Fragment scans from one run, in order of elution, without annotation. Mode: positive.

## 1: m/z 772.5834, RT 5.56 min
109.101/8 121.101/9 123.081/5 327.280/7 341.296/16 358.322/208 359.325/26 432.358/35 698.539/6 754.574/29 755.578/11 772.584/1000

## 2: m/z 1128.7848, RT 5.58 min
223.799/5 341.297/5 857.670/6 893.182/6 926.303/6 1040.722/10 1074.714/7 1091.756/7 1092.748/35 1109.769/31 1110.766/161 1111.767/55 1128.784/1000

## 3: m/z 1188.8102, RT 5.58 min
132.085/27 132.090/43 402.203/21 687.866/16 757.102/19 998.277/16 1083.755/17 1084.745/18 1089.733/21 1090.727/20 1108.730/17 1125.758/51 1126.755/42 1134.734/22 1143.774/143 1144.770/170 1145.771/26 1152.736/27 1169.753/31 1170.806/75 1171.801/35 1188.812/1000

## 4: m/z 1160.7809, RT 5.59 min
128.971/40 128.975/37 129.082/36 129.087/85 198.217/20 341.295/28 410.091/21 605.403/23 679.070/24 1099.729/20 1100.720/27 1116.728/47 1117.189/22 1117.728/39 1118.734/33 1124.755/35 1125.764/29 1142.772/317 1143.771/430 1143.899/28 1144.772/46 1160.780/1000

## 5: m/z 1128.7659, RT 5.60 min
341.296/9 374.318/6 448.354/5 806.589/18 1084.727/7 1092.744/19 1093.745/8 1109.767/16 1110.751/141 1111.749/43 1128.765/1000

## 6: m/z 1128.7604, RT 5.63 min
341.296/6 374.317/7 806.592/20 880.628/6 1092.750/21 1109.769/17 1110.749/144 1111.750/47 1128.763/1000

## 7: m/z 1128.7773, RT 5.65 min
341.296/7 448.356/6 806.589/15 1070.745/5 1074.749/6 1084.726/6 1092.767/22 1093.754/9 1109.766/23 1110.766/145 1111.758/48 1128.779/1000

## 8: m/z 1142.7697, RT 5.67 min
119.068/6 126.969/21 126.974/39 127.086/10 196.786/7 218.112/7 297.320/7 406.317/6 417.139/6 591.956/8 615.022/6 685.800/7 820.614/9 837.102/8 926.443/7 1080.724/9 1098.740/23 1106.745/20 1123.777/16 1124.759/134 1125.758/57 1142.768/1000

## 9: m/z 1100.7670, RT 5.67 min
121.101/12 142.021/14 151.019/13 177.057/14 381.442/15 516.329/25 622.404/26 729.133/15 870.463/15 1046.722/40 1064.737/100 1065.738/34 1082.750/357 1083.753/119 1100.764/1000

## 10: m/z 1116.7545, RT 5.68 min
122.082/5 123.970/6 123.975/12 124.079/21 124.084/32 124.087/9 279.193/6 1061.744/10 1062.738/7 1079.755/19 1080.740/33 1081.738/5 1097.766/65 1098.745/199 1099.747/43 1116.755/1000

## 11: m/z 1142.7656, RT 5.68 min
126.969/18 126.974/34 127.081/13 127.085/19 141.091/11 458.944/12 529.179/9 595.466/9 721.869/9 757.995/10 801.077/10 837.736/9 1037.569/10 1080.729/10 1088.134/12 1098.743/27 1099.747/10 1106.754/20 1123.783/18 1124.758/167 1125.764/46 1142.769/1000

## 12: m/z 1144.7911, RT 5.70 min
120.007/6 127.085/7 166.218/6 184.207/6 201.866/7 294.818/7 314.113/6 321.704/6 341.296/12 354.165/6 643.753/6 970.865/7 1064.711/13 1082.710/36 1083.726/9 1100.723/50 1101.732/22 1108.772/12 1125.767/26 1126.778/124 1127.789/31 1144.785/1000

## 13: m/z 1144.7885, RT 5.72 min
193.924/6 286.179/6 341.295/8 523.639/6 633.141/5 917.704/5 922.016/5 931.330/6 1082.713/9 1100.728/20 1108.759/19 1109.761/7 1125.768/19 1126.776/159 1127.778/50 1144.784/1000

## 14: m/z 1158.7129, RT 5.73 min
121.858/26 123.855/33 123.860/49 358.322/30 732.553/21 1036.700/26 1054.721/80 1055.714/24 1060.703/29 1078.717/176 1079.713/34 1096.726/412 1097.729/152 1104.695/28 1114.737/1000 1115.739/246 1122.699/185 1123.699/22 1139.780/112 1140.695/331 1141.710/112 1158.714/653

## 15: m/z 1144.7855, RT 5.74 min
341.296/8 1108.760/13 1109.767/8 1125.769/11 1126.773/131 1127.779/37 1144.784/1000

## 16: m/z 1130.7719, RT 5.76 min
341.296/8 1076.740/5 1093.768/12 1094.760/16 1111.778/49 1112.762/145 1113.762/30 1130.771/1000

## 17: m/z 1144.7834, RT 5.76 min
119.086/5 341.297/12 1002.684/7 1108.756/14 1109.777/7 1125.770/15 1126.774/113 1127.775/43 1144.783/1000

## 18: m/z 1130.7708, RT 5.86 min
341.296/8 1067.756/5 1093.765/11 1094.760/19 1111.781/67 1112.762/133 1113.763/24 1130.771/1000

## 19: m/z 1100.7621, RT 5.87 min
105.070/15 516.330/13 1028.721/10 1041.047/9 1046.724/35 1047.732/13 1064.738/124 1065.738/52 1082.748/423 1083.753/116 1100.759/1000

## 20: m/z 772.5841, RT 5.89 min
111.080/7 121.102/8 125.060/6 195.102/7 223.104/6 341.296/34 358.322/155 359.326/12 372.338/34 385.183/8 409.161/12 410.165/13 432.359/26 446.376/11 500.775/6 538.023/6 550.823/7 630.234/8 651.671/7 722.958/7 754.571/27 772.584/1000

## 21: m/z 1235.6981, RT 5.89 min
242.186/37 244.166/22 288.192/48 516.328/20 818.532/34 1048.663/23 1066.673/191 1067.677/60 1084.684/1000 1085.687/353 1102.694/108 1103.697/34 1120.704/47 1138.715/46

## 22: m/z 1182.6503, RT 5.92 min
174.124/71 242.187/129 244.166/68 270.181/34 288.192/154 338.244/30 356.255/78 516.328/26 578.381/50 596.391/61 818.532/62 1030.651/24 1048.663/86 1049.667/23 1066.673/349 1067.676/99 1084.684/1000 1085.687/296 1102.694/312 1103.697/100

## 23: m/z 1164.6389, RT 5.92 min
174.124/28 242.186/32 244.166/21 288.192/40 446.286/25 818.532/172 819.536/34 988.627/69 1048.663/109 1049.669/36 1066.673/1000 1067.676/326 1084.683/89 1085.690/31

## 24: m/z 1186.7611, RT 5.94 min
126.974/45 131.862/46 1028.715/58 1069.684/64 1082.741/106 1085.688/63 1086.695/73 1087.695/141 1088.716/108 1105.706/71 1106.744/148 1107.748/55 1124.758/369 1125.760/102 1132.723/82 1142.767/950 1143.771/237 1150.732/177 1151.743/88 1168.748/393 1169.751/152 1186.758/1000

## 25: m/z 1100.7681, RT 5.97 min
174.124/13 207.911/10 516.328/91 517.332/18 542.345/13 622.407/82 623.410/24 775.707/11 776.578/13 913.040/10 1004.619/16 1022.625/14 1046.722/65 1047.725/14 1064.658/15 1064.740/122 1065.740/35 1082.754/376 1083.661/38 1083.762/104 1084.922/12 1100.764/1000

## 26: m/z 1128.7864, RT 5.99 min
282.198/8 341.296/10 1092.761/35 1093.760/8 1110.771/184 1111.775/63 1128.783/1000

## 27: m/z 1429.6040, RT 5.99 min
128.071/66 147.077/81 185.092/73 204.087/50 290.135/101 301.153/65 314.136/45 319.161/471 359.156/803 430.193/87 448.204/584 466.194/47 474.221/54 484.204/237 502.215/388 573.252/46 591.263/1000 592.265/59 669.274/80 687.283/101 776.331/354 979.413/48

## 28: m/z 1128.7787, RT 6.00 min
282.197/7 341.295/11 1074.754/7 1092.751/31 1093.755/11 1110.765/205 1111.765/69 1128.776/1000

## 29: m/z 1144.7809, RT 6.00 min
127.081/6 127.086/11 341.296/7 1020.698/6 1108.769/8 1125.762/30 1126.771/70 1127.776/18 1144.782/1000

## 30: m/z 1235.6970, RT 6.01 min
174.124/26 242.186/52 244.166/26 288.192/57 560.356/20 800.520/23 818.531/130 819.537/26 836.542/23 854.549/58 1048.662/34 1066.672/221 1067.676/75 1084.683/1000 1085.687/325 1102.693/228 1103.700/70 1119.690/23 1120.702/75 1138.716/66 1190.794/27

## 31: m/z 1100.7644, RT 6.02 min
130.113/9 234.281/9 257.976/9 365.892/9 467.139/10 516.328/44 622.410/30 650.676/10 690.224/10 776.579/11 787.030/10 882.461/9 960.114/10 1025.430/12 1028.717/12 1046.726/55 1047.734/26 1064.736/160 1065.736/71 1082.749/400 1083.756/141 1100.760/1000

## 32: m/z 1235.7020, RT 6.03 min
242.186/50 288.192/53 356.255/24 402.204/24 446.286/22 800.520/21 818.535/108 819.536/34 836.543/62 854.551/35 1048.660/50 1066.671/213 1067.679/88 1084.684/1000 1085.688/349 1102.695/236 1103.698/61 1120.705/82 1138.710/48 1190.798/41 1191.798/24

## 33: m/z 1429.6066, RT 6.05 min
128.071/46 138.055/49 147.077/118 185.092/63 186.076/57 204.087/45 290.135/84 301.151/77 319.161/477 320.164/46 359.156/770 430.194/72 448.204/609 474.219/53 484.205/263 502.215/380 573.252/62 591.263/1000 592.266/60 669.272/83 687.281/92 776.330/292

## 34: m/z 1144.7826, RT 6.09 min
341.295/10 1108.764/9 1126.773/104 1127.776/31 1144.784/1000

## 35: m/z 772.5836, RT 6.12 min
121.101/7 327.280/6 341.295/15 358.322/224 359.325/22 432.359/31 498.406/8 754.573/35 755.576/8 772.584/1000

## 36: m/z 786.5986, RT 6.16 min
121.101/12 161.133/7 285.242/8 302.284/7 341.295/63 342.299/6 372.338/141 373.341/17 446.374/43 447.378/7 698.537/21 716.546/13 737.548/6 768.589/7 786.600/1000

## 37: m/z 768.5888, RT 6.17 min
121.101/8 192.148/6 341.295/27 358.323/7 372.338/130 373.341/16 542.431/7 698.536/24 699.540/6 768.590/1000

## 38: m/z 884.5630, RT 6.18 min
299.258/44 300.262/21 341.296/56 372.338/72 442.368/21 512.421/173 513.424/26 542.432/47 700.490/137 701.494/33 770.520/29 780.552/144 781.555/44 798.564/20 840.573/1000 841.576/285 884.563/394

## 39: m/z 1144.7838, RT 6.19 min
341.295/10 1100.737/6 1108.762/9 1126.773/101 1127.776/34 1144.784/1000

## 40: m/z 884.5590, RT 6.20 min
299.258/63 300.261/24 341.296/51 372.338/76 512.421/184 513.424/32 542.432/56 700.491/137 701.494/35 770.520/26 780.553/146 781.557/41 840.574/1000 841.577/310 884.564/385

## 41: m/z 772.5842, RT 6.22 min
121.101/7 327.280/6 341.295/12 358.322/209 359.325/21 432.359/28 498.406/8 754.573/31 755.577/6 772.584/1000

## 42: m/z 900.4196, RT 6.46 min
109.029/34 127.039/29 155.011/53 173.021/167 225.222/48 261.037/300 299.258/353 300.262/43 335.074/1000 336.077/55 369.264/90 379.225/30 387.275/43 523.267/48

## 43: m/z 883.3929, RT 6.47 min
109.029/52 109.101/21 127.039/36 145.050/21 155.011/73 163.060/41 173.021/365 225.222/49 261.037/595 299.258/380 300.261/26 335.074/1000 336.077/41 369.264/103 379.225/29 387.274/33

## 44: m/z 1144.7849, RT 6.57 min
216.793/15 267.313/15 299.259/23 300.263/14 361.863/17 368.968/15 723.422/18 1107.787/35 1108.776/25 1125.796/122 1126.787/135 1127.781/23 1144.785/1000

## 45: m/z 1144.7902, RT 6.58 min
123.080/22 155.139/18 246.884/14 299.259/32 304.214/15 370.331/17 490.188/14 495.578/16 590.543/16 637.194/15 964.272/15 1065.280/18 1107.784/44 1108.787/46 1125.798/115 1126.786/157 1144.787/1000

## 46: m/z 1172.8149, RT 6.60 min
101.869/14 211.775/11 251.981/12 612.269/12 802.713/12 868.189/12 1154.803/105 1155.809/37 1172.814/1000

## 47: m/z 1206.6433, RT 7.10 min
159.092/442 201.124/191 213.160/140 231.171/369 282.181/172 285.124/624 300.192/222 303.134/427 356.198/208 371.193/198 373.188/140 384.192/709 402.203/1000 452.251/159 488.273/151 544.292/234 560.288/233 588.283/754 606.292/150 657.305/287 675.314/205 827.373/228

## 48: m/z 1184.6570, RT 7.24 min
120.081/219 201.123/130 231.170/302 282.181/154 285.124/430 300.192/197 303.134/358 334.176/173 356.197/165 371.193/196 384.192/818 402.203/1000 420.213/212 452.251/139 521.276/276 549.271/691 567.282/152 618.292/251 701.330/138 788.362/297 806.373/131 919.457/236

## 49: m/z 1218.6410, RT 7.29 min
120.081/330 219.149/158 231.171/292 235.108/246 247.144/234 285.124/500 303.134/383 316.166/212 318.145/156 334.176/366 356.197/183 384.192/803 402.203/1000 405.177/177 420.213/176 486.235/192 504.246/185 521.276/235 549.271/560 618.293/225 788.362/183 953.440/153

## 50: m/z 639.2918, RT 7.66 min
155.011/87 173.021/26 229.047/23 291.003/29 313.274/1000 314.277/124 449.266/21

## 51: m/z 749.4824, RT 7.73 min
113.060/6 123.080/10 705.456/25 706.459/5 716.444/6 717.448/5 730.460/8 749.481/1000

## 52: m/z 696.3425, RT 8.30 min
393.086/30 469.119/24 525.181/274 526.184/49 581.244/1000 582.247/171 637.306/275 638.309/62

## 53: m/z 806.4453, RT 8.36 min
113.060/29 121.101/31 123.042/44 123.080/44 137.057/46 181.083/41 197.079/29 236.053/74 313.358/36 451.282/75 487.305/28 531.381/64 549.391/34 575.371/681 576.375/162 593.382/476 594.386/164 682.357/31 787.422/85 788.435/1000 789.438/256 806.444/485

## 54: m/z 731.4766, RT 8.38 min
109.101/6 123.042/7 137.057/6 182.870/7 591.536/61 713.422/120 713.466/67 714.415/35 714.470/17 731.478/1000

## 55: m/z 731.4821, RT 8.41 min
591.536/10 713.423/135 713.468/49 714.416/38 714.472/12 731.477/1000

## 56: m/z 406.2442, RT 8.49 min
101.060/80 109.065/55 109.101/58 111.044/39 111.080/74 113.060/97 115.075/57 121.101/42 123.042/38 123.081/99 125.060/55 127.075/44 157.086/33 169.086/108 193.084/37 235.093/31 360.301/43 360.324/1000 361.329/98 365.120/32 365.158/63 365.194/62

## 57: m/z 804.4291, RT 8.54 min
107.086/21 407.295/25 451.282/123 452.287/24 469.295/38 487.304/32 531.381/57 575.372/594 576.375/127 593.382/510 594.385/120 662.330/75 680.344/49 768.409/39 786.420/1000 787.423/312 804.431/361

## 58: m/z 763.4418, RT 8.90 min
123.080/9 146.038/8 242.071/7 422.150/7 497.476/9 526.145/7 573.004/7 618.962/8 686.597/8 730.458/17 736.238/8 745.431/91 746.435/24 763.438/1000

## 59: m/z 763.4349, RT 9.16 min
701.461/17 718.499/11 719.469/21 728.559/7 744.474/103 745.424/91 745.480/38 746.434/16 761.536/10 763.439/1000

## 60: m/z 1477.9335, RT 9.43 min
525.354/23 590.850/22 713.458/49 731.471/1000 731.538/35 732.474/158 747.462/119 775.585/22 790.513/22 883.639/21 1074.818/23 1370.389/25 1466.571/23

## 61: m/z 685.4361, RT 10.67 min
110.908/43 112.000/45 123.042/284 127.986/46 137.057/86 181.084/145 193.084/73 209.079/102 223.094/101 235.130/60 237.110/85 253.105/79 255.121/70 267.121/77 323.147/60 400.380/51 510.165/55 685.437/1000

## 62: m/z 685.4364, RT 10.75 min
120.966/180 123.042/90 137.057/73 158.964/151 164.008/434 165.053/26 172.980/28 181.083/37 197.078/27 209.079/35 224.993/35 226.952/718 237.110/29 240.967/285 267.121/39 293.137/31 294.939/36 362.928/35 523.472/224 545.455/315 643.434/77 685.436/1000

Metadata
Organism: Streptomyces sp.
Mass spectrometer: Q Exactive
Extract: methanol
Method: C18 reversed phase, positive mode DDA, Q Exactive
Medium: ISP-2 agar
Time: 14 days
Material: culture extract
Dataset: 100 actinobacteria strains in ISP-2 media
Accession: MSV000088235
